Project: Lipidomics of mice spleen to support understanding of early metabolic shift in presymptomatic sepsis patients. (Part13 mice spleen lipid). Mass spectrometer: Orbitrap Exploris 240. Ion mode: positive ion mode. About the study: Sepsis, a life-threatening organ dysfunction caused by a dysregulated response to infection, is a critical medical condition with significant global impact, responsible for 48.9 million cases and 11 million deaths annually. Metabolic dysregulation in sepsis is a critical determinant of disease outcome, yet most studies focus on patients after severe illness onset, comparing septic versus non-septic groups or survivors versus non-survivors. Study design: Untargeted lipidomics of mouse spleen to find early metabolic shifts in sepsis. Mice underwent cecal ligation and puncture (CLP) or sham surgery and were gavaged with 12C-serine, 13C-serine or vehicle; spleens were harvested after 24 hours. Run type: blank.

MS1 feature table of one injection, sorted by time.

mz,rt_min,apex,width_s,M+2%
464.131,19.88,4.8e4,28,-
840.625,19.89,7.7e4,74,-
914.679,19.89,6.6e4,14,-
402.358,19.89,5.4e4,24,-
1159.354,19.89,4.9e4,3,-
716.520,19.90,1.2e5,22,-
759.673,19.90,6.6e4,17,-
906.667,19.90,6.4e4,9,-
775.066,19.90,5.5e4,5,-
673.494,19.90,5.4e4,6,-
705.520,19.90,5.0e4,15,-
565.855,19.92,7.6e4,27,-
636.981,19.92,7.1e4,105,-
658.476,19.92,5.6e4,5,-
983.715,19.92,5.6e4,14,-
972.719,19.92,5.4e4,7,-
285.928,19.92,5.2e4,12,-
714.527,19.93,5.6e4,6,-
803.589,19.94,1.0e5,32,-
801.587,19.94,7.9e4,14,-
769.564,19.94,7.5e4,5,-
497.424,19.94,6.2e4,80,-
854.623,19.94,6.0e4,4,-
1080.792,19.94,5.6e4,12,-
652.411,19.94,4.8e4,11,-
721.207,19.95,9.5e4,70,-
847.619,19.95,7.5e4,38,-
775.690,19.95,5.8e4,18,-
777.476,19.96,5.3e4,7,-
624.236,19.96,5.1e4,26,-
1159.860,19.96,5.1e4,5,-
850.621,19.96,5.0e4,5,-
663.167,19.97,7.7e4,11,-
477.301,19.97,7.0e4,8,-
1071.792,19.97,6.8e4,37,-
789.079,19.97,6.3e4,5,-
784.573,19.97,5.7e4,10,-
769.897,19.97,5.0e4,15,-
746.561,19.98,8.8e4,39,-
875.985,19.98,6.6e4,12,-
825.604,19.98,6.3e4,5,-
445.346,19.98,5.7e4,34,-
535.335,19.98,5.0e4,14,-
617.466,19.99,8.6e4,78,-
609.881,19.99,5.4e4,5,-
659.514,19.99,5.1e4,16,-
745.547,20.00,1.1e5,31,-
806.595,20.00,7.4e4,13,-
743.545,20.00,7.2e4,28,-
554.427,20.00,7.1e4,126,-
291.253,20.00,5.3e4,9,-
762.561,20.01,9.2e4,14,-
992.071,20.01,4.8e4,5,-
754.552,20.03,8.9e4,7,-
830.612,20.03,6.9e4,4,-
251.000,20.03,5.5e4,11,-
521.830,20.03,5.3e4,26,-
637.472,20.03,5.1e4,5,-
752.887,20.03,4.8e4,6,-
1048.803,20.04,6.4e4,24,-
741.547,20.04,5.9e4,7,-
410.856,20.04,4.8e4,19,-
745.262,20.05,7.5e4,14,-
953.581,20.05,5.9e4,66,-
229.180,20.05,5.3e4,5,-
587.868,20.05,5.0e4,5,-
557.348,20.05,4.9e4,18,-
643.151,20.06,8.8e4,70,-
914.347,20.06,6.5e4,11,-
659.481,20.06,6.3e4,26,-
573.359,20.06,6.3e4,17,-
728.536,20.06,6.0e4,15,-
789.079,20.06,5.7e4,13,-
757.556,20.06,4.8e4,15,-
615.454,20.07,5.9e4,17,-
818.593,20.08,7.9e4,30,-
714.527,20.08,6.9e4,6,-
806.594,20.08,5.6e4,9,-
229.109,20.09,9.1e4,141,-
578.437,20.09,7.9e4,42,-
788.576,20.09,7.5e4,9,-
780.572,20.09,7.4e4,9,-
796.582,20.09,5.2e4,6,-
662.833,20.10,1.1e5,45,-
762.821,20.10,7.0e4,5,-
365.105,20.10,4.9e4,11,-
894.661,20.11,7.6e4,15,-
775.564,20.11,6.9e4,17,-
549.918,20.11,6.7e4,34,-
991.736,20.11,6.4e4,18,-
520.436,20.11,4.8e4,11,-
797.929,20.12,8.8e4,7,-
695.521,20.12,6.8e4,26,-
379.917,20.12,5.9e4,20,-
920.558,20.12,5.6e4,15,-
342.191,20.12,5.3e4,12,-
430.389,20.12,4.8e4,13,-
245.100,20.14,1.4e5,260,-
682.514,20.14,6.1e4,5,-
1048.803,20.14,5.8e4,7,-
568.348,20.14,5.6e4,26,-
262.050,20.14,5.1e4,12,-
856.636,20.15,8.4e4,15,-
815.597,20.15,8.0e4,13,-
767.562,20.15,7.1e4,26,-
571.429,20.15,6.3e4,9,-
674.504,20.16,7.8e4,38,-
983.717,20.16,6.1e4,25,-
402.358,20.16,5.5e4,10,-
705.519,20.16,5.1e4,7,-
832.608,20.17,8.0e4,13,-
837.622,20.17,7.5e4,19,-
710.520,20.17,7.4e4,7,-
369.428,20.17,5.7e4,84,-
731.536,20.18,1.2e5,37,-
753.560,20.18,8.6e4,22,-
691.506,20.18,7.4e4,21,-
865.529,20.18,6.2e4,18,-
849.630,20.18,5.9e4,12,-
772.066,20.18,5.9e4,9,-
584.359,20.18,5.8e4,16,-
675.508,20.18,5.6e4,16,-
298.082,20.18,5.1e4,4,-
953.042,20.18,4.9e4,3,-
993.742,20.19,5.8e4,39,-
861.632,20.19,5.7e4,8,-
1158.853,20.19,5.0e4,5,-
673.495,20.19,4.9e4,10,-
759.672,20.20,7.3e4,22,-
557.349,20.20,5.8e4,13,-
529.414,20.20,5.8e4,3,-
1030.761,20.20,5.0e4,12,-
751.558,20.21,1.2e5,9,-
836.623,20.21,9.8e4,35,-
755.554,20.21,6.4e4,7,-
933.695,20.21,5.8e4,10,-
690.500,20.22,9.1e4,90,-
1035.681,20.22,8.4e4,205,-
1008.729,20.22,7.0e4,11,-
1100.814,20.22,6.1e4,10,-
856.971,20.22,5.6e4,5,-
742.674,20.22,5.5e4,4,-
595.372,20.22,5.5e4,11,-
521.829,20.22,5.4e4,9,-
298.347,20.22,4.8e4,24,-
1130.334,20.23,6.2e4,38,-
732.447,20.23,6.0e4,65,-
1041.634,20.23,6.0e4,43,-
808.593,20.23,5.6e4,11,-
614.409,20.23,4.8e4,7,-
853.622,20.24,7.2e4,6,-
934.029,20.24,7.1e4,14,-
841.615,20.24,6.5e4,3,-
760.550,20.24,6.4e4,5,-
795.584,20.24,5.9e4,5,-
687.507,20.26,8.3e4,18,-
535.335,20.26,6.6e4,35,-
920.558,20.26,5.8e4,24,-
972.720,20.26,5.2e4,9,-
446.296,20.26,5.0e4,9,-
342.192,20.26,4.9e4,5,-
484.348,20.26,4.9e4,10,-
653.408,20.26,4.8e4,9,-
220.003,20.27,6.7e4,87,-
741.548,20.28,8.0e4,9,-
1101.816,20.28,7.3e4,10,-
895.334,20.28,6.8e4,12,-
762.560,20.28,6.3e4,6,-
607.960,20.28,6.0e4,29,-
513.843,20.28,4.9e4,5,-
251.000,20.28,4.8e4,8,-
631.393,20.29,6.0e4,26,-
759.901,20.30,1.2e5,35,-
844.618,20.30,7.9e4,14,-
965.714,20.30,7.8e4,51,-
848.627,20.30,7.0e4,30,-
806.596,20.30,7.0e4,9,-
491.309,20.30,6.8e4,5,-
659.480,20.30,5.8e4,12,-
734.528,20.30,5.6e4,16,-
956.708,20.31,8.6e4,34,-
705.520,20.31,7.8e4,11,-
891.647,20.31,5.9e4,6,-
665.460,20.31,5.7e4,15,-
1048.802,20.31,5.0e4,14,-
477.302,20.31,4.8e4,16,-
898.168,20.32,1.1e5,79,-
779.247,20.32,1.1e5,15,-
733.547,20.32,9.7e4,17,-
718.530,20.32,8.7e4,10,-
714.527,20.32,7.8e4,14,-
830.610,20.32,7.8e4,11,-
820.603,20.32,6.8e4,9,-
541.450,20.32,6.3e4,63,-
840.625,20.33,9.6e4,22,-
791.589,20.33,9.3e4,38,-
788.579,20.33,9.1e4,12,-
726.531,20.33,6.8e4,7,-
794.581,20.33,5.5e4,8,-
469.296,20.33,5.0e4,30,-
798.595,20.34,1.2e5,12,-
279.159,20.34,6.9e4,72,-
833.606,20.34,6.4e4,7,-
1043.772,20.34,6.3e4,4,-
565.855,20.36,7.4e4,27,-
688.520,20.36,6.9e4,70,-
436.261,20.36,5.6e4,11,-
604.456,20.37,7.0e4,28,-
291.253,20.37,4.8e4,9,-
772.569,20.38,1.2e5,12,-
663.166,20.38,7.1e4,24,-
728.534,20.38,5.2e4,7,-
559.425,20.38,4.8e4,22,-
1014.751,20.39,7.0e4,12,-
803.921,20.39,5.2e4,7,-
1159.357,20.39,5.0e4,21,-
402.358,20.40,5.5e4,7,-
710.521,20.40,5.4e4,5,-
753.064,20.41,1.5e5,7,-
439.382,20.41,7.1e4,82,-
609.881,20.41,4.9e4,5,-
832.606,20.42,1.1e5,9,-
927.689,20.42,8.6e4,61,-
746.045,20.42,8.1e4,9,-
953.041,20.42,6.2e4,7,-
340.931,20.42,5.1e4,3,-
413.885,20.42,5.0e4,13,-
865.529,20.42,4.8e4,7,-
797.929,20.43,7.6e4,10,-
784.574,20.43,6.9e4,15,-
793.580,20.43,5.5e4,10,-
1076.762,20.43,5.3e4,10,-
598.222,20.43,5.0e4,7,-
966.710,20.43,4.8e4,8,-
673.414,20.44,6.4e4,41,-
779.578,20.45,8.2e4,12,-
1042.771,20.45,7.3e4,51,-
815.596,20.45,6.7e4,9,-
403.353,20.45,6.4e4,42,-
587.868,20.45,5.9e4,20,-
333.300,20.45,5.8e4,26,-
799.588,20.45,5.6e4,8,-
385.179,20.45,5.3e4,12,-
794.582,20.46,8.6e4,3,-
824.605,20.46,7.0e4,11,-
798.929,20.46,5.8e4,7,-
262.050,20.46,5.5e4,10,-
725.529,20.46,5.4e4,5,-
742.674,20.46,4.8e4,16,-
661.495,20.48,7.3e4,55,-
659.481,20.48,6.5e4,10,-
653.407,20.48,6.1e4,7,-
436.261,20.48,5.7e4,16,-
557.348,20.48,5.5e4,5,-
614.449,20.48,4.9e4,9,-
805.493,20.49,1.0e5,257,-
687.507,20.49,9.1e4,10,-
808.594,20.49,7.6e4,10,-
590.551,20.49,5.8e4,39,-
789.482,20.49,5.2e4,13,-
691.506,20.49,4.8e4,5,-
760.226,20.50,9.2e4,30,-
749.548,20.50,8.0e4,28,-
1091.744,20.50,5.2e4,7,-
777.073,20.50,5.0e4,8,-
662.497,20.51,1.4e5,4,-
762.561,20.51,1.0e5,11,-
682.512,20.51,5.5e4,6,-
300.202,20.51,4.9e4,12,-
835.619,20.52,8.2e4,19,-
981.597,20.52,6.0e4,54,-
820.603,20.52,5.9e4,5,-
914.347,20.53,7.9e4,29,-
436.400,20.53,7.5e4,222,-
543.842,20.53,7.2e4,66,-
571.428,20.53,6.6e4,9,-
1072.792,20.53,5.4e4,5,-
869.147,20.54,1.3e5,17,-
513.322,20.54,6.8e4,47,-
656.494,20.54,6.5e4,72,-
760.058,20.54,6.4e4,9,-
659.514,20.54,5.6e4,16,-
818.595,20.55,1.1e5,28,-
801.587,20.55,1.0e5,18,-
767.562,20.55,7.5e4,16,-
604.455,20.55,6.8e4,30,-
753.562,20.55,6.6e4,15,-
513.843,20.55,5.6e4,7,-
761.552,20.55,5.2e4,5,-
692.837,20.55,5.2e4,4,-
933.694,20.56,8.2e4,37,-
894.662,20.56,6.9e4,20,-
792.573,20.56,6.5e4,10,-
624.236,20.56,5.6e4,33,-
342.191,20.56,4.8e4,7,-
875.651,20.57,1.1e5,27,-
895.334,20.57,6.3e4,24,-
832.607,20.58,8.2e4,7,-
731.036,20.58,6.9e4,4,-
491.309,20.58,6.4e4,10,-
579.362,20.58,4.9e4,8,-
782.583,20.59,6.4e4,8,-
1068.647,20.59,4.8e4,8,-
587.366,20.61,8.8e4,26,-
672.491,20.61,7.9e4,128,-
1048.802,20.61,5.9e4,8,-
600.468,20.62,1.5e5,413,-
769.897,20.62,9.2e4,10,-
772.569,20.62,8.6e4,10,-
745.261,20.62,6.8e4,21,-
1014.752,20.62,6.4e4,14,-
573.359,20.62,5.9e4,12,-
557.348,20.62,5.6e4,8,-
659.480,20.62,5.3e4,5,-
740.886,20.62,5.3e4,3,-
760.547,20.63,1.1e5,12,-
794.582,20.63,9.0e4,7,-
469.393,20.63,7.3e4,95,-
754.554,20.63,7.0e4,5,-
379.917,20.63,6.7e4,47,-
437.875,20.63,6.4e4,109,-
734.528,20.63,6.2e4,8,-
453.343,20.63,5.5e4,37,-
793.580,20.63,5.5e4,6,-
776.573,20.64,9.0e4,20,-
806.593,20.64,7.0e4,14,-
914.679,20.64,6.9e4,8,-
983.716,20.64,6.6e4,16,-
257.197,20.64,5.9e4,27,-
549.917,20.64,5.6e4,6,-
658.476,20.64,5.5e4,5,-
735.537,20.64,5.5e4,7,-
817.609,20.65,1.4e5,33,-
819.595,20.65,6.6e4,13,-
1159.357,20.65,6.1e4,12,-
508.457,20.65,5.4e4,26,-
624.847,20.65,5.2e4,4,-
385.179,20.65,5.2e4,4,-
430.389,20.65,4.9e4,9,-
327.008,20.66,8.4e4,228,-
847.618,20.66,8.0e4,12,-
363.310,20.66,7.2e4,128,-
862.621,20.66,5.9e4,5,-
1011.084,20.66,5.6e4,11,-
529.414,20.66,5.3e4,24,-
571.429,20.66,5.0e4,3,-
817.943,20.67,8.2e4,33,-
996.604,20.67,7.9e4,246,-
991.734,20.67,7.1e4,33,-
663.166,20.67,6.9e4,5,-
557.445,20.68,6.5e4,158,-
612.163,20.68,5.9e4,41,-
285.928,20.68,5.7e4,35,-
726.533,20.68,5.3e4,6,-
243.942,20.69,2.2e5,152,-
786.578,20.69,1.0e5,4,-
789.577,20.69,9.7e4,42,-
749.548,20.69,9.4e4,20,-
856.636,20.69,8.5e4,43,-
875.318,20.69,7.8e4,27,-
876.639,20.69,7.1e4,12,-
984.727,20.70,1.3e5,78,-
926.687,20.70,1.1e5,72,-
695.022,20.70,1.0e5,58,-
745.548,20.70,1.0e5,25,-
861.630,20.70,6.6e4,6,-
865.528,20.70,5.8e4,28,-
765.061,20.70,5.6e4,9,-
832.240,20.70,5.4e4,4,-
1063.785,20.70,4.9e4,7,-
778.583,20.71,1.1e5,58,-
730.533,20.71,9.2e4,37,-
815.598,20.71,9.1e4,12,-
1072.295,20.71,8.9e4,23,-
768.564,20.71,7.5e4,6,-
978.762,20.71,7.1e4,163,-
559.424,20.71,6.0e4,8,-
820.602,20.71,5.9e4,5,-
691.505,20.71,5.5e4,8,-
601.472,20.71,5.5e4,64,-
740.881,20.71,5.0e4,9,-
777.575,20.73,1.0e5,29,-
628.464,20.73,7.0e4,126,-
746.561,20.73,6.5e4,24,-
909.555,20.73,6.0e4,39,-
631.894,20.73,5.8e4,7,-
515.891,20.73,5.7e4,6,-
385.179,20.73,5.6e4,10,-
237.083,20.73,5.4e4,41,-
1100.813,20.73,5.1e4,7,-
972.388,20.73,4.9e4,7,-
875.986,20.74,7.5e4,17,-
551.345,20.74,7.4e4,18,-
813.596,20.74,6.8e4,5,-
695.521,20.74,6.4e4,11,-
812.598,20.74,6.3e4,11,-
849.632,20.74,6.1e4,6,-
578.437,20.74,6.0e4,18,-
1008.732,20.74,6.0e4,10,-
793.915,20.74,6.0e4,6,-
